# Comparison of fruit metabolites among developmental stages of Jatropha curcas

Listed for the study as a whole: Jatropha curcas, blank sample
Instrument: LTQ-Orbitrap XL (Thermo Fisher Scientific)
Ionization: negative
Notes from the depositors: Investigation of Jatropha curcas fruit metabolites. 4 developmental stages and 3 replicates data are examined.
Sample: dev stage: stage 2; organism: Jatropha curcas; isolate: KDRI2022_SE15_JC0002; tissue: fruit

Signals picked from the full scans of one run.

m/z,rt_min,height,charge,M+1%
663.264,31.09,1.5e5,1,38
1241.260,31.17,4.6e5,1,65
1263.291,31.17,1.3e5,-,-
630.139,31.23,3.4e5,-,-
481.243,31.29,5.8e5,1,27
1261.285,31.29,5.0e5,-,-
553.195,31.29,1.1e5,-,-
365.209,31.31,9.7e5,1,20
392.228,31.31,5.6e5,1,20
509.295,31.31,4.6e5,1,25
211.134,31.31,3.3e5,-,-
229.144,31.31,2.0e5,-,-
1159.558,31.31,1.2e5,1,70
433.225,31.31,1.2e5,-,-
343.212,31.31,1.2e5,-,-
895.336,31.31,1.1e5,1,54
397.220,31.31,1.1e5,-,-
1262.289,31.37,3.1e5,-,-
630.641,31.37,2.7e5,1,18
621.134,31.37,2.2e5,2,59
463.209,31.37,1.3e5,-,-
1289.280,31.37,1.1e5,1,54
868.480,31.42,1.6e5,-,-
727.331,31.48,4.0e5,1,34
1263.561,31.48,1.5e5,1,78
171.102,31.48,1.0e5,-,-
389.172,31.53,4.6e5,1,19
209.118,31.56,2.1e5,-,-
273.076,31.56,1.3e5,-,-
654.207,31.56,1.2e5,-,-
627.206,31.62,6.7e5,1,32
227.128,31.62,2.4e5,-,-
583.216,31.62,1.9e5,1,28
331.175,31.65,1.7e5,-,-
363.180,31.68,1.9e5,-,-
242.175,31.70,1.1e5,-,-
477.211,31.70,1.1e5,-,-
327.217,31.73,6.5e5,-,-
519.235,31.76,1.3e5,-,-
1245.287,31.79,1.1e5,1,44
328.220,31.82,1.2e5,-,-
301.201,31.82,1.0e5,-,-
325.201,31.88,2.2e5,1,16
578.308,31.93,2.9e5,1,32
280.982,31.99,8.7e5,1,6
481.243,32.02,8.9e5,1,30
636.640,32.05,1.1e5,-,-
227.128,32.08,1.6e5,-,-
1241.259,32.08,1.3e5,1,78
1273.285,32.11,1.8e5,1,75
620.125,32.11,1.4e5,2,79
325.183,32.13,2.8e5,-,-
541.264,32.13,1.3e5,-,-
573.290,32.16,2.8e5,1,28
636.139,32.16,1.3e5,-,-
101.024,32.31,7.0e5,-,-
593.262,32.31,2.6e5,1,30
433.226,32.34,1.4e5,-,-
536.261,32.34,1.1e5,-,-
492.271,32.39,3.7e5,1,18
1259.270,32.51,1.1e5,1,69
465.224,32.54,4.8e5,1,24
471.060,32.57,2.0e5,-,-
600.200,32.57,1.2e5,-,-
287.068,32.57,1.1e5,-,-
629.131,32.57,1.0e5,-,-
463.209,32.57,1.0e5,-,-
629.222,32.60,3.8e5,1,31
213.149,32.60,2.1e5,-,-
729.347,32.60,1.4e5,1,42
1178.427,32.65,7.4e5,-,-
1146.687,32.65,5.0e5,-,-
1243.274,32.65,2.8e5,-,-
963.499,32.65,1.9e5,-,-
793.232,32.65,1.5e5,1,37
674.310,32.68,1.7e5,1,43
759.443,32.71,1.4e5,1,37
545.169,32.71,1.2e5,-,-
361.178,32.71,1.1e5,-,-
459.201,32.83,2.6e5,1,22
345.227,32.83,2.1e5,1,16
1244.278,32.83,1.6e5,1,96
385.222,32.83,1.4e5,-,-
492.271,32.86,1.1e5,-,-
477.211,32.89,2.7e5,1,23
225.065,32.92,1.3e5,-,-
131.035,32.97,2.1e5,-,-
623.269,33.00,4.4e5,1,34
143.035,33.06,3.9e5,-,-
615.152,33.06,1.8e5,2,69
101.024,33.15,6.5e5,-,-
384.078,33.15,1.6e5,-,-
794.307,33.15,1.5e5,1,66
743.326,33.18,2.1e5,1,30
479.203,33.18,1.1e5,-,-
329.232,33.21,5.1e5,1,18
575.305,33.21,1.3e5,-,-
112.985,33.24,1.1e5,-,-
499.253,33.30,1.3e5,-,-
1147.690,33.33,2.0e5,1,31
571.070,33.33,1.7e5,-,-
1259.270,33.39,1.8e5,-,-
571.217,33.39,1.3e5,1,53
327.217,33.45,3.0e5,-,-
465.224,33.50,1.8e5,-,-
580.323,33.53,3.7e5,1,32
581.274,33.53,2.3e5,1,22
508.274,33.59,2.9e5,-,-
309.206,33.62,2.7e5,1,23
835.352,33.65,1.1e5,-,-
101.024,33.68,6.9e5,1,5
445.198,33.74,6.3e5,1,21
325.201,33.74,2.8e5,1,20
125.024,33.89,2.6e5,-,-
625.284,33.89,2.2e5,-,-
329.232,33.92,2.5e5,1,15
365.160,33.95,3.2e5,1,17
461.216,33.95,1.3e5,-,-
309.206,33.98,2.9e5,1,16
690.340,33.98,1.8e5,1,44
561.201,33.98,1.3e5,-,-
377.209,33.98,1.0e5,-,-
1179.430,34.01,4.0e5,-,-
699.205,34.01,1.0e5,-,-
641.222,34.06,7.5e5,1,30
629.222,34.06,3.7e5,1,40
341.196,34.06,3.0e5,1,22
962.495,34.12,2.7e5,-,-
471.258,34.12,1.3e5,1,36
429.248,34.15,3.6e5,1,19
447.250,34.15,2.7e5,-,-
479.227,34.15,1.9e5,1,30
1320.650,34.15,1.8e5,-,-
1450.793,34.18,1.5e5,-,-
322.122,34.18,1.3e5,-,-
1322.648,34.18,1.2e5,-,-
1260.272,34.21,1.3e5,-,-
895.337,34.21,1.2e5,1,40
461.217,34.27,3.3e5,1,23
727.331,34.33,2.8e5,1,41
676.325,34.36,2.1e5,1,46
547.185,34.36,1.6e5,1,27
390.212,34.36,1.1e5,-,-
363.193,34.39,1.2e5,-,-
1261.283,34.42,1.0e5,-,-
501.269,34.45,1.6e5,-,-
161.960,34.48,1.7e5,-,-
347.185,34.51,2.8e5,1,24
343.045,34.53,8.9e5,1,19
429.248,34.59,7.3e5,1,21
322.201,34.59,2.8e5,-,-
419.219,34.59,1.3e5,1,26
732.351,34.59,1.1e5,-,-
341.196,34.62,1.1e5,-,-
796.322,34.65,1.2e5,1,46
431.219,34.68,1.8e5,-,-
875.237,34.74,1.4e5,1,60
253.107,34.77,7.2e5,1,14
1448.786,34.83,3.2e5,-,-
865.295,34.83,1.5e5,-,-
1145.683,34.86,7.1e5,-,-
643.237,34.86,3.3e5,1,34
1049.287,34.86,2.3e5,-,-
501.269,34.92,1.5e5,-,-
641.222,34.98,8.2e5,1,34
191.056,35.07,6.9e5,-,-
394.975,35.09,4.4e5,1,9
330.979,35.09,3.0e5,-,-
1319.647,35.09,2.2e5,-,-
325.201,35.09,1.9e5,1,21
307.191,35.09,1.6e5,-,-
266.964,35.09,1.4e5,-,-
431.264,35.09,1.1e5,-,-
439.933,35.09,1.0e5,-,-
211.133,35.15,1.2e5,-,-
447.214,35.18,5.5e5,1,21
461.217,35.24,1.8e5,-,-
467.227,35.30,2.8e5,-,-
631.237,35.30,1.8e5,1,32
416.088,35.33,1.0e5,-,-
782.343,35.36,4.8e5,-,-
613.297,35.39,1.5e5,1,32
1263.560,35.44,1.1e5,-,-
867.476,35.47,2.1e5,-,-
479.240,35.47,1.8e5,-,-
315.123,35.47,1.4e5,1,19
655.200,35.47,1.3e5,1,41
475.196,35.50,1.0e5,-,-
307.191,35.53,3.2e5,1,22
1449.790,35.53,2.8e5,-,-
435.241,35.62,1.7e5,-,-
653.203,35.64,2.2e5,-,-
429.248,35.64,1.3e5,1,28
343.212,35.64,1.1e5,-,-
463.209,35.70,4.3e5,1,29
152.996,35.73,3.2e5,-,-
783.347,35.73,2.2e5,-,-
463.232,35.73,1.4e5,1,26
729.347,35.73,1.0e5,-,-
445.198,35.79,1.7e5,1,24
1051.283,35.79,1.5e5,-,-
311.185,35.88,1.6e5,-,-
323.185,35.91,3.8e5,1,14
343.248,35.96,5.5e5,1,20
644.240,35.96,1.3e5,-,-
223.133,35.99,1.3e5,-,-
329.232,36.02,1.1e5,-,-
325.183,36.05,6.8e5,1,25
719.484,36.05,4.4e5,-,-
173.045,36.05,1.5e5,-,-
409.235,36.08,1.1e5,-,-
164.950,36.11,2.6e5,-,-
463.209,36.20,1.3e5,1,24
698.213,36.23,4.8e5,-,-
643.237,36.23,3.6e5,-,-
339.217,36.23,2.2e5,1,19
750.534,36.23,1.9e5,-,-
1180.432,36.23,1.9e5,-,-
469.243,36.26,2.7e5,1,28
658.315,36.26,2.3e5,1,39
1321.645,36.26,1.7e5,-,-
743.448,36.26,1.5e5,1,42
833.356,36.26,1.4e5,-,-
775.547,36.26,1.2e5,-,-
291.196,36.29,6.9e5,1,19
211.133,36.29,2.5e5,-,-
507.271,36.29,2.2e5,1,20
529.174,36.29,1.6e5,1,31
345.183,36.29,1.3e5,-,-
481.255,36.32,3.5e5,1,27
985.571,36.35,1.3e5,1,56
429.248,36.38,2.4e5,-,-
383.243,36.38,1.8e5,1,20
307.191,36.41,1.0e6,1,16
675.357,36.41,7.6e5,1,32
895.326,36.41,5.9e5,1,45
983.555,36.41,1.4e5,-,-
1024.466,36.44,1.0e6,1,61
431.264,36.44,6.9e5,1,24
711.334,36.44,5.6e5,1,39
1109.599,36.44,3.0e5,1,60
1397.728,36.44,3.0e5,1,68
397.134,36.44,1.5e5,-,-
738.353,36.44,1.3e5,1,39
734.367,36.44,1.3e5,-,-
421.235,36.44,1.3e5,-,-
448.254,36.44,1.2e5,-,-
581.274,36.50,1.5e5,1,32
877.329,36.53,1.2e5,1,22
749.531,36.56,4.3e5,-,-
720.488,36.56,1.9e5,-,-
425.217,36.56,1.4e5,1,25
445.198,36.61,1.4e5,-,-
304.112,36.64,3.4e5,-,-
798.338,36.70,1.0e5,-,-
685.313,36.73,2.2e5,1,41
471.039,36.75,9.7e5,1,26
539.125,36.75,4.1e5,1,31
297.076,36.75,2.3e5,-,-
723.117,36.75,1.3e5,1,45
852.257,36.75,1.0e5,1,48
314.066,36.78,1.3e5,-,-
293.175,36.81,8.1e5,1,18
361.201,36.81,1.5e5,-,-
829.485,36.89,5.6e5,-,-
804.463,36.89,5.5e5,-,-
1059.668,36.89,1.6e5,1,47
1199.729,36.92,4.7e5,1,66
1227.710,36.92,2.5e5,1,81
879.479,36.92,1.9e5,1,47
765.430,36.95,1.3e5,1,61
811.524,36.95,1.2e5,1,32
811.466,36.98,2.0e5,1,23
721.441,37.00,8.2e5,1,63
899.508,37.00,3.1e5,1,28
957.550,37.00,1.4e5,1,39
766.455,37.00,1.3e5,-,-
175.332,37.00,1.2e5,-,-
855.518,37.03,1.2e5,1,54
765.439,37.06,1.2e5,-,-
1116.602,37.08,5.8e5,1,27
1487.858,37.11,2.3e5,1,80
1485.978,37.11,1.3e5,1,62
723.438,37.11,1.1e5,1,51
675.358,37.14,2.1e5,1,47
1024.467,37.14,1.8e5,1,52
830.488,37.14,1.5e5,-,-
805.466,37.14,1.2e5,-,-
895.327,37.14,1.0e5,-,-
1075.700,37.17,2.0e5,1,70
425.217,37.23,2.8e5,1,25
431.264,37.23,1.0e5,-,-
449.229,37.26,6.4e5,1,23
461.217,37.29,4.9e5,1,27
377.193,37.38,1.0e5,-,-
658.314,37.40,9.0e5,1,40
619.419,37.40,7.8e5,1,40
529.175,37.40,6.3e5,1,28
355.212,37.40,5.6e5,1,18
345.183,37.40,5.5e5,1,19
291.196,37.40,2.8e5,1,19
372.202,37.40,2.4e5,1,19
489.269,37.40,2.2e5,1,31
743.448,37.40,1.9e5,1,33
517.243,37.46,1.7e5,1,35
395.110,37.49,1.1e5,-,-
876.327,37.52,4.0e5,-,-
566.344,37.55,3.7e5,-,-
782.343,37.58,1.0e5,1,54
567.348,37.64,1.3e5,-,-
401.021,37.67,1.5e5,-,-
307.191,37.70,1.0e5,-,-
568.070,37.73,1.0e6,-,-
440.927,37.73,7.8e5,1,20
394.107,37.73,6.8e5,-,-
325.201,37.73,3.8e5,1,21
350.097,37.73,2.2e5,1,25
1320.650,37.73,2.1e5,-,-
399.024,37.73,1.9e5,-,-
465.224,37.75,7.4e5,1,21
658.315,37.75,1.5e5,-,-
1145.683,37.81,7.9e5,-,-
447.258,37.84,1.1e5,-,-
427.232,37.84,1.1e5,-,-
823.370,37.87,3.1e5,1,47
277.216,37.90,3.6e5,1,17
949.529,37.90,3.0e5,1,45
654.324,37.90,1.3e5,-,-
1304.586,37.90,1.2e5,1,67
293.211,37.96,2.6e5,-,-
447.214,37.99,4.2e5,1,23
431.264,38.02,4.0e5,1,28
385.259,38.02,2.1e5,-,-
421.235,38.02,1.8e5,-,-
380.975,38.02,1.5e5,-,-
428.228,38.05,1.2e5,-,-
401.209,38.08,4.7e5,1,22
714.341,38.08,3.2e5,1,35
585.201,38.08,2.6e5,1,29
444.971,38.08,2.3e5,-,-
143.035,38.11,2.9e5,-,-
310.210,38.14,4.1e5,-,-
215.032,38.14,1.5e5,-,-
341.232,38.14,1.2e5,-,-
197.118,38.14,1.1e5,-,-
431.219,38.19,3.4e5,1,24
152.996,38.19,1.7e5,-,-
572.064,38.25,1.1e5,-,-
463.232,38.34,4.3e5,1,30
1146.687,38.37,4.8e5,1,40
658.315,38.37,1.0e5,1,37
529.169,38.40,1.1e5,-,-
659.392,38.55,6.5e5,-,-
442.924,38.55,3.7e5,-,-
411.238,38.55,2.6e5,1,25
277.216,38.55,2.1e5,-,-
713.350,38.58,1.2e5,-,-
897.342,38.58,1.2e5,1,44
439.933,38.58,1.0e5,-,-
1026.481,38.61,2.1e5,1,50
677.373,38.61,1.5e5,-,-
447.214,38.64,1.1e5,1,27
307.191,38.67,2.1e5,1,23
463.232,38.69,4.0e5,1,31
133.014,38.69,1.8e5,-,-
384.078,38.69,1.5e5,-,-
1450.792,38.69,1.5e5,1,58
438.930,38.72,5.7e5,-,-
325.201,38.72,3.0e5,-,-
264.967,38.72,1.5e5,-,-
427.232,38.72,1.2e5,-,-
570.067,38.84,6.4e5,-,-
431.264,38.84,1.3e5,-,-
655.237,38.87,1.6e5,1,37
239.128,38.87,1.2e5,-,-
339.199,38.90,3.6e5,-,-
443.206,38.96,2.9e5,1,28
716.356,38.96,2.2e5,1,37
587.216,38.96,1.8e5,-,-
877.329,38.96,1.3e5,-,-
589.213,38.96,1.1e5,1,31
403.224,38.99,3.4e5,1,21
325.201,39.02,3.4e5,1,19
865.295,39.02,2.0e5,-,-
307.191,39.02,1.3e5,-,-
311.185,39.08,1.0e5,-,-
293.175,39.10,1.4e5,-,-
1322.648,39.19,1.4e5,-,-
518.251,39.22,2.8e5,1,19
374.217,39.22,1.1e5,-,-
660.330,39.25,7.3e5,1,31
531.190,39.25,4.4e5,1,31
623.451,39.25,3.6e5,1,37
357.227,39.25,3.0e5,1,20
347.199,39.25,2.8e5,1,18
293.211,39.25,1.6e5,-,-
491.285,39.25,1.3e5,-,-
313.238,39.28,1.3e5,-,-
593.271,39.37,9.2e5,1,32
723.379,39.37,7.3e5,1,37
